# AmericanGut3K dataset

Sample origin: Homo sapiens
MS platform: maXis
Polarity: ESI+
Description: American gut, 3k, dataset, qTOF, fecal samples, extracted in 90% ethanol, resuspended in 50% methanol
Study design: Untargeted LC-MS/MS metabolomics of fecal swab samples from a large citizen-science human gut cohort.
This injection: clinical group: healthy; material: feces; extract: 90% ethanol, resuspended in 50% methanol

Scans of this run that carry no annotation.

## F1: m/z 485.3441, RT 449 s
485.3423 100; 338.3389 7; 336.3265 6; 483.3665 6; 102.0631 5; 207.1494 5;
187.1506 5; 276.1152 5; 87.0406 5; 167.1272 4

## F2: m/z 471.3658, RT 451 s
471.3662 100; 469.3153 13; 165.1689 5; 375.2285 4; 97.1025 4; 111.0431 3;
149.1299 3; 95.0839 3; 381.7025 3; 133.0808 3

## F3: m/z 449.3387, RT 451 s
98.9831 100; 183.1739 70; 449.3357 38; 281.1480 20; 211.2411 19; 209.1006 12;
184.1726 12; 447.3056 12; 89.0611 12; 169.1454 11

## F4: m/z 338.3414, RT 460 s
95.0836 100; 121.1027 87; 233.2362 61; 136.1161 58; 93.0691 53; 321.3194 48;
83.0840 47; 86.0588 44; 97.1004 42; 247.2370 42

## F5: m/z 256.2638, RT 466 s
256.2657 100; 102.0904 11; 205.9440 8; 109.0986 6; 201.0095 6; 234.8864 5;
239.1645 5

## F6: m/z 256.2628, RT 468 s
256.2606 100; 212.2415 8; 83.0894 8; 79.0491 6; 95.0802 6; 197.1574 6;
85.1000 5; 89.0614 5; 116.1070 4

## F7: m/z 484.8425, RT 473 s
311.2932 100; 333.1823 36; 312.3000 26; 81.0315 25; 188.1019 22; 482.3552 21;
289.2276 20; 97.0983 18; 268.2804 17; 140.1505 16

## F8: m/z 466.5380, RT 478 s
466.5333 100; 347.3327 9; 307.2912 8; 99.1144 7; 242.2801 7; 133.0830 7;
405.3034 7; 260.2470 6; 283.1825 6; 391.0285 6

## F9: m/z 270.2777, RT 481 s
270.2754 100; 226.1033 8; 207.2063 5

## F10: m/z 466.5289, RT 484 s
466.5349 100; 89.0579 8; 224.0673 5; 464.2859 5; 283.1743 4; 399.7855 4;
303.2191 3; 335.2488 3; 349.2304 3; 105.0649 3

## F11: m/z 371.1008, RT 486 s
355.0724 100; 285.0096 57; 356.0689 38; 299.0589 26; 91.0552 22; 369.3148 19;
167.0542 18; 109.1005 15; 266.9942 14; 357.0726 14

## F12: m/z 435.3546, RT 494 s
98.9829 100; 267.1799 18; 116.9912 8; 214.0139 5

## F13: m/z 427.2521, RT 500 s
109.1002 100; 127.1101 34; 393.3632 14; 427.2516 14; 110.1099 8; 425.3392 6;
194.9940 6; 411.3800 5; 193.1948 5; 165.0989 4

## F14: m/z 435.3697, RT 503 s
98.9835 100; 116.9937 13; 433.3031 11

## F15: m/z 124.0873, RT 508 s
124.0855 100; 124.0655 14; 123.0554 8; 124.0411 6; 123.0799 5

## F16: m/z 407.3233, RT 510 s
98.9833 100; 405.3169 43; 407.3275 33; 116.9915 22; 195.1195 13; 405.2785 11;
214.2486 7; 405.1648 7; 138.1313 6; 174.1188 6

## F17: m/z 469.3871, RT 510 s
469.3866 100; 466.5346 37; 467.5391 25; 467.3361 5; 239.1119 3; 242.2850 3;
98.9836 2; 270.2473 2; 466.4540 2; 339.9326 2

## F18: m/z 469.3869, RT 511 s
469.3861 100; 466.5369 28; 467.5367 25; 467.3338 9; 270.2412 3; 451.6565 2;
288.2481 2; 195.1141 2; 111.1233 1; 133.0625 1

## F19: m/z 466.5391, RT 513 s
466.5353 100; 270.2488 7; 139.1486 4; 447.4029 4; 98.9889 3; 89.0608 3;
448.2732 3; 134.0909 3; 433.9815 3; 464.5646 3

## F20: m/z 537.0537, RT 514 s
282.2800 100; 117.0894 50; 175.1344 21; 311.2904 17; 283.2847 12; 535.3857 11;
177.1116 11; 356.0535 11; 415.3527 10; 149.0411 10

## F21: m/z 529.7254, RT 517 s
117.0899 100; 175.1324 50; 291.2132 13; 233.1715 12; 377.2103 11; 115.0736 10;
146.1117 10; 101.0966 7; 215.1704 6; 118.0925 6

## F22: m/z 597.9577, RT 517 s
173.1512 100; 115.1116 66; 87.0426 51; 214.1544 40; 81.0300 40; 117.0902 38;
185.1338 32; 339.3275 26; 231.1949 21; 101.0940 20

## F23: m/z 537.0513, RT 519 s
340.3296 100; 117.0888 97; 282.2816 65; 175.1328 62; 291.2120 31; 339.3221 29;
233.1768 29; 115.0758 24; 186.1247 20; 215.1423 16

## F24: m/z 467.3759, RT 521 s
467.3694 100; 283.1761 18; 207.1650 17; 461.0885 15; 131.0663 14; 98.9822 13;
124.1196 12; 225.0671 12; 407.2747 12; 149.0952 11

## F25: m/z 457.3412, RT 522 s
457.3462 100; 455.3279 13; 289.1555 5; 221.1360 4; 347.1729 4; 331.2173 4;
367.2083 4; 431.2255 4; 115.0743 3; 251.2789 3

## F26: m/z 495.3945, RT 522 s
98.9829 100; 435.3572 18; 267.1688 17; 457.3396 9

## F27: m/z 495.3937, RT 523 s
98.9830 100; 435.3595 33; 267.1725 27; 268.1853 8; 116.9927 7; 436.3580 7;
457.3400 6; 97.1016 5

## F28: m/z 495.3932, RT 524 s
98.9827 100; 267.1714 26; 435.3577 19; 116.9932 5; 457.3386 4

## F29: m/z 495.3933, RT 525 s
98.9833 100; 267.1724 21; 435.3583 13; 116.9921 9; 457.3421 4

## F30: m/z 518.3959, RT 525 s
515.3585 100; 84.0432 99; 98.9840 58; 516.3571 46; 435.3632 17; 267.1771 13;
479.3293 12; 85.0478 11; 516.4280 11; 241.8981 11

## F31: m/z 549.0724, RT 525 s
175.1336 100; 117.0899 90; 233.1759 46; 108.0872 23; 146.1069 20; 118.0929 13;
291.2190 13; 545.8849 12; 204.1579 11; 115.0745 11

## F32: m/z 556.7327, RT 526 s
124.0866 100; 117.0905 72; 175.1292 48; 186.1263 48; 81.0317 31; 87.0427 20;
244.1628 20; 115.0745 17; 215.1490 16; 101.0576 15

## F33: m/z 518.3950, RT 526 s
98.9818 100; 84.0426 93; 515.3517 62; 516.3641 40; 267.1717 23; 435.3677 19;
85.1029 12; 116.9957 9; 85.0454 9; 303.2101 9

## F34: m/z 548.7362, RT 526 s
117.0905 100; 175.1323 58; 233.1759 29; 146.1107 13; 118.0934 11; 262.1967 10;
545.4019 10; 176.1372 9; 135.1031 7; 291.2205 7

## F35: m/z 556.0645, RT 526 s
117.0900 100; 124.0857 75; 175.1306 33; 186.1235 31; 81.0294 23; 233.1747 20;
244.1645 18; 554.4191 15; 118.0910 14; 291.2193 13

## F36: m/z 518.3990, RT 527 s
84.0427 100; 98.9839 54; 435.3686 26; 515.3575 23; 516.3585 11; 515.3145 11;
477.5853 9; 175.1077 8; 157.1308 6; 124.9686 5

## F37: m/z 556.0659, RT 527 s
186.1218 100; 233.1758 91; 124.0866 80; 175.1321 80; 117.0903 76; 215.1459 37;
81.0289 33; 291.2139 29; 273.1846 26; 554.4194 25

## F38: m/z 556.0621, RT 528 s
117.0892 100; 175.1317 61; 233.1754 49; 124.0872 39; 81.0299 33; 244.1645 26;
273.1873 22; 215.1435 22; 186.1241 19; 146.1124 17

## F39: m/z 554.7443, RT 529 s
175.1329 100; 117.0899 95; 99.0827 45; 186.1230 45; 233.1740 43; 291.2180 27;
215.1525 25; 81.0292 24; 124.0861 20; 198.9095 18

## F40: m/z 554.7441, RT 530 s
117.0893 100; 175.1314 71; 186.1225 37; 124.0859 33; 81.0292 22; 233.1732 22;
118.0940 20; 291.2157 18; 215.1476 16; 244.1665 14

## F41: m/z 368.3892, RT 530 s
368.3910 100; 117.0916 8; 172.1691 7; 200.1971 7; 201.2066 7; 267.0140 6;
271.1323 6; 107.0490 6; 165.0520 5; 349.3224 4

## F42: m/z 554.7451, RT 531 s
117.0901 100; 175.1310 75; 186.1250 42; 233.1732 41; 81.0294 33; 124.0863 22;
215.1456 21; 244.1678 19; 118.0917 14; 387.2270 10

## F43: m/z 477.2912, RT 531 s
98.9833 100; 435.3607 12; 267.1714 11; 116.9939 7

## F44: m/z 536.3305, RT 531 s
198.9091 100; 282.2813 46; 499.2631 30; 365.1705 21; 517.2815 18; 371.1007 14;
421.2242 13; 349.0859 11; 435.3468 11; 267.1728 10

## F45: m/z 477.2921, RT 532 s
98.9828 100; 267.1717 13; 435.3603 12; 116.9947 8; 436.3624 7

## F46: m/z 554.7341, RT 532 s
117.0897 100; 175.1309 74; 124.0844 72; 233.1708 53; 215.1448 46; 81.0298 32;
186.1222 30; 291.2129 25; 198.9107 23; 133.0833 22

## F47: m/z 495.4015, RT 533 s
98.9831 100; 267.1725 20; 435.3597 19; 116.9959 9; 457.3440 9; 436.3621 6;
268.1785 4

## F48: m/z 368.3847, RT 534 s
349.3267 100; 267.0011 85; 267.2170 74; 366.2680 48; 241.9436 45; 201.2034 44;
149.0419 40; 366.1235 40; 283.0253 35; 366.3777 34

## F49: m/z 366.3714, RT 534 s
366.3754 100; 349.3105 12; 128.1067 11; 242.2971 9; 114.0874 7; 183.1845 6;
97.0940 5; 184.1705 5; 196.1726 5; 173.1555 5

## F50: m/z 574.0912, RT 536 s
117.0901 100; 175.1342 39; 215.1466 26; 186.1237 19; 157.1051 17; 146.1108 16;
257.9239 15; 115.0686 15; 244.1627 14; 273.2077 14

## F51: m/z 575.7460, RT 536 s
117.0887 100; 175.1306 67; 215.1440 55; 244.1674 55; 233.1728 47; 186.1263 45;
291.2183 22; 273.1840 21; 81.0251 21; 99.0758 19

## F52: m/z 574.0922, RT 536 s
117.0893 100; 175.1331 72; 233.1757 60; 571.4073 52; 186.1261 43; 291.2196 25;
215.1394 23; 262.1961 19; 572.4100 18; 273.1876 15

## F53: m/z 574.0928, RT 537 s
175.1317 100; 117.0893 87; 186.1227 46; 233.1718 35; 215.1473 34; 571.4343 26;
255.1566 19; 99.0785 15; 371.2378 15; 146.1136 15

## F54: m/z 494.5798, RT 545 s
98.9837 100; 435.3572 14; 116.9936 12; 436.3690 10; 267.1694 8; 492.5463 6;
87.0407 5; 457.3535 4

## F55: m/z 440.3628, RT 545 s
438.5007 100; 98.9821 45; 100.9877 16; 118.9992 7; 255.2083 6; 399.2416 4

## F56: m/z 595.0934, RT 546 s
117.0907 100; 233.1731 41; 244.1623 40; 175.1342 40; 186.1231 40; 215.1469 27;
291.2162 27; 310.3075 24; 81.0312 21; 592.3870 17

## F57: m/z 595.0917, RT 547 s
117.0898 100; 175.1317 54; 215.1439 44; 233.1738 37; 81.0302 34; 87.0434 31;
186.1214 31; 592.3688 22; 291.2122 17; 310.3076 16

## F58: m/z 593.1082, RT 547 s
117.0907 100; 310.3093 40; 233.1756 38; 186.1210 35; 175.1356 30; 204.1535 26;
590.7362 23; 273.1846 21; 244.1639 20; 146.1130 19

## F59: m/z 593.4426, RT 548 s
175.1313 100; 117.0905 68; 186.1226 53; 233.1759 40; 310.3075 36; 291.2155 34;
215.1429 30; 311.3023 28; 244.1672 19; 115.0760 18

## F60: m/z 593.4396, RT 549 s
117.0895 100; 175.1332 59; 186.1229 44; 233.1745 33; 310.3104 25; 215.1505 21;
244.1638 18; 176.1360 17; 87.0421 15; 137.1048 14

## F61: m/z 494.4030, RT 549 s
98.9830 100; 435.3586 31; 267.1699 16; 116.9907 10; 436.3603 6

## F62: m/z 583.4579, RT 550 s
583.4553 100; 175.1333 34; 117.0894 26; 581.4146 17; 137.1073 12; 581.9029 10;
282.2802 10; 581.2719 10; 311.3235 9; 580.2571 8

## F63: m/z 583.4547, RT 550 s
583.4503 100; 117.0898 47; 175.1342 30; 233.1747 16; 204.1546 15; 580.2580 13;
581.4099 11; 581.9125 10; 115.0742 8; 99.0806 8

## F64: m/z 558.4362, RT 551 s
124.0857 100; 87.0452 25; 367.3639 18; 373.0769 14; 499.2705 11; 478.7672 11;
117.0894 10; 556.4062 10; 175.1298 9; 539.2497 8

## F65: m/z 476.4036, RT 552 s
98.9830 100; 267.1713 19; 435.3616 17; 116.9921 7; 436.3620 6

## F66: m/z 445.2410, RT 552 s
445.2422 100; 443.3329 79; 443.2951 31; 107.0867 10; 399.0276 9; 109.1037 9;
97.1022 9; 344.1747 8; 427.3512 8; 95.0849 8

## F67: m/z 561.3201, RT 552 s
559.3808 100; 310.3100 96; 282.2777 88; 561.3253 88; 124.0847 74; 87.0403 39;
299.3067 35; 327.3369 22; 125.0875 18; 281.2935 17

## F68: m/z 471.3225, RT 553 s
98.9831 100; 468.5446 82; 175.1291 52; 469.3103 43; 357.2221 29; 263.8290 25;
368.3548 23; 469.5469 23; 201.1689 22; 96.9199 21

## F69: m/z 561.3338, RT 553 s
282.2774 100; 559.3821 71; 310.3127 52; 124.0876 52; 327.3426 23; 117.0884 11;
559.5229 10; 98.9825 9; 87.0424 9; 281.2914 8

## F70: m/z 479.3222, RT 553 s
98.9834 100; 267.1701 17; 435.3601 13; 116.9924 7; 436.3645 5

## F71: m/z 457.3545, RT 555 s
289.1545 100; 87.0426 71; 271.1640 53; 455.5166 53; 219.1310 49; 195.1725 47;
273.3299 46; 281.0963 44; 455.2739 44; 355.2558 41

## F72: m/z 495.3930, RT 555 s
98.9828 100; 435.3579 21; 267.1719 18; 457.3501 11; 116.9933 10; 436.3670 8;
268.1711 5; 493.2176 5

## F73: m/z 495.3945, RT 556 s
98.9831 100; 435.3628 25; 267.1723 23; 457.3409 15; 116.9940 14; 436.3576 11;
493.2193 7; 268.1690 6

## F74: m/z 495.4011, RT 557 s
98.9824 100; 435.3582 22; 267.1704 20; 116.9940 11; 436.3692 7; 457.3491 6;
268.1758 4

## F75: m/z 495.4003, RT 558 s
98.9827 100; 435.3570 26; 267.1728 16; 436.3636 6; 457.3379 5; 493.5474 5;
116.9908 5

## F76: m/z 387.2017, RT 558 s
387.2000 100; 385.2560 32; 226.2267 9; 385.3080 9; 321.3432 6; 297.0868 6;
207.0355 6; 157.0822 5; 322.3040 5; 283.1728 4

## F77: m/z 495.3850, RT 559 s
98.9833 100; 435.3543 23; 267.1711 18; 457.3407 10; 116.9950 10; 436.3604 6;
492.5380 5

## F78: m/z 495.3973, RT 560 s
98.9829 100; 267.1709 21; 435.3607 20; 457.3389 9; 436.3587 8; 268.1766 7;
116.9970 6

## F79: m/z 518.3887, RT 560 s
84.0428 100; 98.9812 33; 515.3559 27; 515.3186 17; 267.1718 17; 516.3676 12;
516.3334 9; 516.2906 8; 437.3646 7; 190.9057 6

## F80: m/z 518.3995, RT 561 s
84.0435 100; 98.9833 42; 515.3584 37; 516.3553 20; 435.3661 11; 267.1713 9;
516.3190 6; 436.3580 6; 239.7927 6; 479.5308 5

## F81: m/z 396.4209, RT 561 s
396.4232 100; 195.1328 11; 83.0851 10; 158.0670 8; 190.8970 7; 246.1183 6;
228.2343 5

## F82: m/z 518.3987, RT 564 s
98.9834 100; 84.0426 74; 515.3615 46; 516.3560 32; 435.3601 16; 267.1723 11;
116.9931 10; 516.3215 9; 479.3218 8; 436.3546 6

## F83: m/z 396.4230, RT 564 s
396.4200 100; 302.2501 7; 87.0435 7; 394.2215 7; 193.1158 6; 137.0452 5;
271.1304 5; 335.2037 5; 144.1426 5; 328.3138 5

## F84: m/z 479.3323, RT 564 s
98.9829 100; 267.1715 13; 435.3565 13; 116.9929 9; 436.3610 6; 268.1750 5

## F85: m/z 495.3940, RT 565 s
98.9830 100; 435.3587 18; 267.1705 10; 457.3456 6; 436.3733 5

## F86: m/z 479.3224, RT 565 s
98.9834 100; 267.1721 16; 435.3582 11; 479.3240 9; 116.9926 6; 436.3649 5

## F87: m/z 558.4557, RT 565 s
124.0877 100; 117.0874 14; 123.0928 13; 125.0944 11; 540.3922 10; 391.4025 10;
515.3133 10; 259.2409 9; 223.9433 9; 556.5027 8

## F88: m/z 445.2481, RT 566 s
443.3370 100; 445.2423 85; 443.3011 19; 399.2363 18; 177.0887 7; 226.0420 7;
407.3435 7; 425.0183 7; 116.9950 6; 205.1905 6

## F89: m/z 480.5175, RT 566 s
98.9827 100; 480.5146 72; 267.1717 24; 436.3622 13; 435.3687 11; 116.9931 10;
269.1774 8; 465.2413 6; 100.9868 6; 149.1258 5

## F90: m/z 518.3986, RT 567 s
84.0434 100; 98.9833 81; 516.3568 23; 267.1723 20; 515.3441 17; 479.3176 8;
435.3618 5; 268.1737 5; 380.3229 5; 190.9015 4

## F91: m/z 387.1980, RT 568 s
387.1985 100; 340.3473 12; 341.1999 11; 342.1881 8; 371.2444 8; 368.3880 7;
196.2046 7; 85.0474 7; 115.9622 7; 177.1068 6

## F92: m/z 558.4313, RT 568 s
124.0851 100; 87.0420 11; 125.0579 9; 556.3643 7; 81.0323 7; 455.3297 5;
556.4163 5; 128.0649 4; 189.1282 4

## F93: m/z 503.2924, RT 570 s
501.3686 100; 458.3590 64; 202.1104 61; 273.2614 59; 460.4636 52; 345.2463 50;
267.2393 45; 500.4135 43; 457.2695 39; 459.3392 39

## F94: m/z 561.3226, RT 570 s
124.0873 100; 559.3780 92; 561.3243 67; 310.3093 22; 281.3001 21; 282.2821 17;
559.2935 11; 516.3181 10; 479.3203 8; 266.2833 8

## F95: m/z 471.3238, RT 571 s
471.3295 100; 468.5475 7; 469.2666 7; 173.1303 6; 84.0467 5; 283.1649 5;
469.3490 5; 311.1767 5; 285.1037 4; 468.4147 4

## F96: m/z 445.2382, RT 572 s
445.2437 100; 443.3353 29; 179.0894 5; 167.0519 4; 283.1512 4; 341.2785 4;
183.1661 4; 252.0367 4; 362.7692 3; 443.2661 3

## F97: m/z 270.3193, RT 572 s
85.0998 100; 83.0726 61; 80.9442 56; 135.1075 52; 251.2353 46; 111.1129 44;
98.9902 41; 226.2531 39; 214.1314 38; 239.1425 26

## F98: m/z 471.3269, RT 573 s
468.5423 100; 424.3301 55; 381.3231 47; 427.2620 35; 232.9097 34; 341.1315 34;
289.1422 30; 415.2562 27; 468.2625 23; 468.3401 21

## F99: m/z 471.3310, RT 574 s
471.3245 100; 468.5422 17; 469.5552 9; 153.0423 8; 469.3213 8; 380.3903 7;
230.2472 7; 205.1273 6; 285.1824 6; 469.2130 5

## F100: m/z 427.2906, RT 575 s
165.0928 100; 132.1313 66; 137.1219 52; 155.1073 39; 305.1622 39; 425.2163 34;
425.3145 34; 425.4742 34
